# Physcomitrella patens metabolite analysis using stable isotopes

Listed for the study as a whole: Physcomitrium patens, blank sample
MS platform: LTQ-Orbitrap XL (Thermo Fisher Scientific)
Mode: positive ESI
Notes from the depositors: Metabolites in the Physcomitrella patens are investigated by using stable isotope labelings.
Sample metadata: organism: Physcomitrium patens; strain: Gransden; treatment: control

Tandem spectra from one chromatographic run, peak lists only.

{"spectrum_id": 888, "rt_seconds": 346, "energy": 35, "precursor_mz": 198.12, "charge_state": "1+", "mz": [154.14,95.09], "intensity": [999,47]}

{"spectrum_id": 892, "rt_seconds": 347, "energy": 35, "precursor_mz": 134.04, "mz": [115.99,88.00], "intensity": [999,335]}

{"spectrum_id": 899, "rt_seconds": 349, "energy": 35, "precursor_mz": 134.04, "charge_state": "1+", "mz": [115.94,88.07,124.44,123.02], "intensity": [999,335,33,26]}

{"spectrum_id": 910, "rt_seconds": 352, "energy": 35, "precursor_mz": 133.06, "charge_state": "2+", "mz": [123.09,124.12,144.05,87.10,122.05,143.01,81.07,235.10,113.04,118.04,126.02,116.00,112.09,99.07,145.12,100.02,125.16,236.11,101.74,110.05,149.10,88.12], "intensity": [999,829,757,560,386,306,290,280,254,105,50,40,38,35,35,34,33,27,26,23,22,20]}

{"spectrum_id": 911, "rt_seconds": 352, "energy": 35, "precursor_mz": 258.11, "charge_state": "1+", "mz": [104.06], "intensity": [999]}

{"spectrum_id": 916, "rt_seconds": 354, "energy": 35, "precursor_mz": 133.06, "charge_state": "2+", "mz": [123.06,124.08,144.06,122.04,81.06,87.10,235.18,143.09,124.71,113.01,118.21,112.12,100.12,149.12,145.09,236.08,114.06,125.97,99.37,103.16,82.06], "intensity": [999,839,651,459,300,281,280,263,239,238,129,97,56,48,36,36,32,29,29,25,24]}

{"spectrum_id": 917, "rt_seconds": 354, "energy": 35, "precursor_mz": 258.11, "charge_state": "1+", "mz": [104.07], "intensity": [999]}

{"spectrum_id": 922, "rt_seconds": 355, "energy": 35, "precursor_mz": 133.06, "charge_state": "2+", "mz": [123.04,124.16,144.10,142.97,122.06,235.12,113.10,81.06,87.01,118.10,145.14,111.84,125.20,100.06,114.22,149.06,126.12,236.15], "intensity": [999,939,684,342,324,276,272,264,174,95,72,69,47,45,45,41,34,29]}

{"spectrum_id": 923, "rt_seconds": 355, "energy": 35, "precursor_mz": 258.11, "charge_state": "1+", "mz": [104.09], "intensity": [999]}

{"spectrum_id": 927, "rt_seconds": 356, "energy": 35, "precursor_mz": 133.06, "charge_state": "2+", "mz": [123.11,124.11,144.02,122.00,81.05,235.14,113.10,142.98,118.09,87.03,112.10,126.12,236.19,145.04,111.19,99.03,100.07,101.58,149.19,221.12], "intensity": [999,903,687,399,281,265,238,219,137,133,83,74,63,56,41,37,33,30,29,20]}

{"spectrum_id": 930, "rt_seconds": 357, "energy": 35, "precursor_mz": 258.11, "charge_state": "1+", "mz": [104.10], "intensity": [999]}

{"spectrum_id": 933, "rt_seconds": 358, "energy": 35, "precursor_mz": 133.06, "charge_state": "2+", "mz": [123.08,124.08,144.13,122.05,113.04,142.98,235.16,81.02,117.97,86.99,100.03,111.95,145.06,236.14,99.04,149.17,125.06,126.11], "intensity": [999,955,659,298,248,247,244,221,118,87,47,42,39,31,28,28,28,27]}

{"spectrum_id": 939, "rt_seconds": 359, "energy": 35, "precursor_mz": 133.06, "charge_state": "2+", "mz": [123.09,124.16,144.01,122.06,143.09,235.28,80.98,113.06,87.02,118.12,126.08,112.14,145.04,149.16,99.96,109.75,236.18,101.48,99.01,114.06,103.24], "intensity": [999,770,640,427,312,278,261,183,144,93,82,62,58,51,44,39,34,34,27,26,25]}

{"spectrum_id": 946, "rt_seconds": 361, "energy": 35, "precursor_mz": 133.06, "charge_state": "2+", "mz": [123.07,124.13,144.03,86.98,122.09,143.01,235.09,80.95,113.04,117.97,112.03,236.12,125.99,116.02,149.16,99.06,110.29,99.92,145.18,114.12], "intensity": [999,932,670,503,378,305,293,245,243,138,62,58,55,50,43,38,36,36,33,20]}

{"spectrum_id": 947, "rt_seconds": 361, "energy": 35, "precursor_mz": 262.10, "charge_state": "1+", "mz": [133.08,87.03,245.19], "intensity": [999,61,30]}

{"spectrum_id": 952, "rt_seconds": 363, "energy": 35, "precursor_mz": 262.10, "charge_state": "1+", "mz": [133.08,87.02,245.10], "intensity": [999,60,32]}

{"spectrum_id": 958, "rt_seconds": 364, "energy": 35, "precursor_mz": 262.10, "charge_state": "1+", "mz": [133.04,87.01,245.14], "intensity": [999,62,35]}

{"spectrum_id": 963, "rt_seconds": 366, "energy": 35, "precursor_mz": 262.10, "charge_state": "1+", "mz": [133.03,87.09,245.13], "intensity": [999,55,32]}

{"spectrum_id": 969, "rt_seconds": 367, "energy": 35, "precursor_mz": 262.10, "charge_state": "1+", "mz": [133.06,87.04,245.11], "intensity": [999,53,31]}

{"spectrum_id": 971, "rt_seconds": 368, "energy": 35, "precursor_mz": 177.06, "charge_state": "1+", "mz": [134.11,61.00], "intensity": [999,255]}

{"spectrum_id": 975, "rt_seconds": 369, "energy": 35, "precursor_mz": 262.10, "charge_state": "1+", "mz": [133.04,87.00,245.14], "intensity": [999,57,35]}

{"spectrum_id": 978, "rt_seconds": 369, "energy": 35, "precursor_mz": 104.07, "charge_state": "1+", "mz": [87.01,86.02], "intensity": [999,375]}

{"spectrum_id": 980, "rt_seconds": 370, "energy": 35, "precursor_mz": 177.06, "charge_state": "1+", "mz": [134.03,61.00], "intensity": [999,278]}

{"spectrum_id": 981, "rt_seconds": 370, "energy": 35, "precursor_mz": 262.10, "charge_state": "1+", "mz": [133.05,87.13,245.09], "intensity": [999,53,34]}

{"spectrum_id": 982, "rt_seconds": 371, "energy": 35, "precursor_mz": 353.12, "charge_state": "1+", "mz": [177.06,134.10], "intensity": [999,41]}

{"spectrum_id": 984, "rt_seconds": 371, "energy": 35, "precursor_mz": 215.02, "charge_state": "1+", "mz": [99.03,154.91,172.06], "intensity": [999,184,30]}

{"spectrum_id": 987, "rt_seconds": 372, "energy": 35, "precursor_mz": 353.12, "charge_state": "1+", "mz": [177.08,133.99], "intensity": [999,39]}

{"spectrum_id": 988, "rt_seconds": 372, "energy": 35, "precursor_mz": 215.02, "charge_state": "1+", "mz": [98.96,155.00,171.92], "intensity": [999,191,25]}

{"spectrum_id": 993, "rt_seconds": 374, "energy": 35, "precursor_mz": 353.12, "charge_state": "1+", "mz": [177.04,134.10], "intensity": [999,51]}

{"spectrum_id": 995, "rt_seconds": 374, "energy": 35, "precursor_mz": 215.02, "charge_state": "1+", "mz": [98.96,155.01,171.99], "intensity": [999,171,26]}

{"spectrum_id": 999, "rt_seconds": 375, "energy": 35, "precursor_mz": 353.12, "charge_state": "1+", "mz": [177.05,134.05], "intensity": [999,39]}

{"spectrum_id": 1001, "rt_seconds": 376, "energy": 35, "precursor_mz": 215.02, "mz": [99.03,155.03,172.02], "intensity": [999,181,30]}

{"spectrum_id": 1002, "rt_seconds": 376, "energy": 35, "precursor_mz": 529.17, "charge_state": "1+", "mz": [349.24,408.15,405.91,511.45,366.99,347.18,467.38,370.65,319.60,365.30,186.02,381.41,185.08,469.07,275.14,404.70,265.19,352.19,444.90,176.88,333.90,366.30], "intensity": [999,987,657,434,390,376,341,251,249,232,199,193,190,190,190,173,169,135,118,104,84,75]}

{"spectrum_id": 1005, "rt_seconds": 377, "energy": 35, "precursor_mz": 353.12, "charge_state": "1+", "mz": [177.05,134.06], "intensity": [999,44]}

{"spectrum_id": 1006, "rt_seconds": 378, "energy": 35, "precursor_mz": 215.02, "mz": [98.98,154.90,172.03], "intensity": [999,173,24]}

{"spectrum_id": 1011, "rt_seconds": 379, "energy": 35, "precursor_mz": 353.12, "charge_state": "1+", "mz": [177.04,134.11], "intensity": [999,43]}

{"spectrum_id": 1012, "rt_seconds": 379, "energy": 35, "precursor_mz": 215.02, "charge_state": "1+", "mz": [98.97,154.95,172.06], "intensity": [999,171,24]}

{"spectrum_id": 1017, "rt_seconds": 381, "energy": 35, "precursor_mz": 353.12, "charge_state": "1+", "mz": [177.09,134.14], "intensity": [999,49]}

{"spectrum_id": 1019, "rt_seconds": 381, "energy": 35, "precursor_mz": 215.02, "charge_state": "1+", "mz": [99.03,154.92,172.09], "intensity": [999,193,32]}

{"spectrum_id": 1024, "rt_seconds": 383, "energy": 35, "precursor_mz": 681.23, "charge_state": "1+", "mz": [500.89,325.10,504.87,486.82,564.98,564.25,500.15,504.03,324.46,662.92,518.76,385.03,288.95,502.80,384.38,338.29,485.94,338.98,485.24], "intensity": [999,859,412,339,331,319,290,261,215,185,110,73,64,40,35,30,30,27,21]}

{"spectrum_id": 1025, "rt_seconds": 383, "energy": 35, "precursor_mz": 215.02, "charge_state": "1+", "mz": [99.05,154.96,172.12], "intensity": [999,186,27]}

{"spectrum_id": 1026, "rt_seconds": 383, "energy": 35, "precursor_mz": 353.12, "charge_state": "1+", "mz": [177.06,133.96,309.15,191.19,335.13], "intensity": [999,59,28,23,22]}

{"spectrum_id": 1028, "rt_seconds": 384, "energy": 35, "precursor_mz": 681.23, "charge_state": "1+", "mz": [500.69,324.89,504.29,564.70,486.83,499.85,384.87,504.93,338.73,518.40,519.05,486.07,563.38,544.14,503.38,662.97,288.87,662.24], "intensity": [999,775,391,288,183,107,95,90,88,73,65,61,40,39,36,31,27,26]}

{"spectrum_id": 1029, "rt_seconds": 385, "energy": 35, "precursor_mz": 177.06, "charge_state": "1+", "mz": [134.01,61.04], "intensity": [999,266]}

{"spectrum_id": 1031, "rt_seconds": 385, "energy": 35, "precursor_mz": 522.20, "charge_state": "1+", "mz": [324.89,504.49,486.71,503.69,502.97,478.26,289.05,485.98], "intensity": [999,660,278,70,50,39,29,20]}

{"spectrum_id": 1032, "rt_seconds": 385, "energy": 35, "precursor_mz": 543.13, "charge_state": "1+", "mz": [363.08,381.18,417.18,209.32,498.16], "intensity": [999,902,52,36,23]}

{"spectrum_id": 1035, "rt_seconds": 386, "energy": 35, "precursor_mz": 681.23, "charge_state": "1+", "mz": [500.77,325.05,504.41,564.76,662.88,499.76,518.85,486.81,564.07,324.44,289.00,486.14,338.80,384.82,620.48,518.12,502.63,258.53], "intensity": [999,673,341,280,178,148,101,95,93,82,71,67,57,35,30,23,23,20]}

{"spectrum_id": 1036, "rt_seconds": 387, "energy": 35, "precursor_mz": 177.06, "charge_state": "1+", "mz": [133.99,61.01], "intensity": [999,278]}

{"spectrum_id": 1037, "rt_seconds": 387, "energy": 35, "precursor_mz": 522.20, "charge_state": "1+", "mz": [324.87,504.61,486.77,503.84,486.00,478.14,288.90,502.82], "intensity": [999,544,281,180,52,46,43,21]}

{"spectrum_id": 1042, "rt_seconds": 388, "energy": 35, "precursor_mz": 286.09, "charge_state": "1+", "mz": [124.15], "intensity": [999]}

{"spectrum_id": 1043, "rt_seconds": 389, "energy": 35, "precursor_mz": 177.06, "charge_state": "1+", "mz": [134.00,61.02], "intensity": [999,260]}

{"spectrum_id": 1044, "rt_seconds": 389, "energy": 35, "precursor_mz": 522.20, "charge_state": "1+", "mz": [325.04,504.57,486.69,324.30,342.87,478.36,289.08,503.40,485.70,502.54,258.86,163.07], "intensity": [999,837,404,152,151,82,75,61,54,28,24,21]}

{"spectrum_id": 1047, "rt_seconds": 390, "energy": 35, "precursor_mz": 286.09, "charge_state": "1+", "mz": [124.03], "intensity": [999]}

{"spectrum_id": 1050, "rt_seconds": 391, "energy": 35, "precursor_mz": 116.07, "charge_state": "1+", "mz": [70.00,74.01], "intensity": [999,24]}

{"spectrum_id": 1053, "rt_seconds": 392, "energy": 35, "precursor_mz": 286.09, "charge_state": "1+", "mz": [124.01], "intensity": [999]}

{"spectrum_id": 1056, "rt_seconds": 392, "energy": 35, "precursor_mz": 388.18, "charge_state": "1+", "mz": [324.89,289.06,127.08,226.06,162.96,208.08,144.93,306.70,258.95,324.14,276.76,288.40,196.06,246.89,271.26,342.97,258.24,342.15], "intensity": [999,459,398,357,349,293,235,189,171,143,117,108,64,61,54,37,35,30]}

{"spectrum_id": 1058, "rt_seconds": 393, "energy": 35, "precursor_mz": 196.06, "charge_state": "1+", "mz": [100.15,114.05,152.14,108.00,70.08,178.04,101.11,133.98,115.12,88.00,196.11,179.15,96.08], "intensity": [999,533,462,363,91,78,48,48,33,30,27,25,21]}

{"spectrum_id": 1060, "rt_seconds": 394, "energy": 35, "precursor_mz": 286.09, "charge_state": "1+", "mz": [124.03], "intensity": [999]}

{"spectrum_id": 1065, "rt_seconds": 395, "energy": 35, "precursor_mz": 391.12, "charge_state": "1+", "mz": [196.07], "intensity": [999]}

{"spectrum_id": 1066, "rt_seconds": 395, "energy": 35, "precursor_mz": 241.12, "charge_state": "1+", "mz": [196.05], "intensity": [999]}
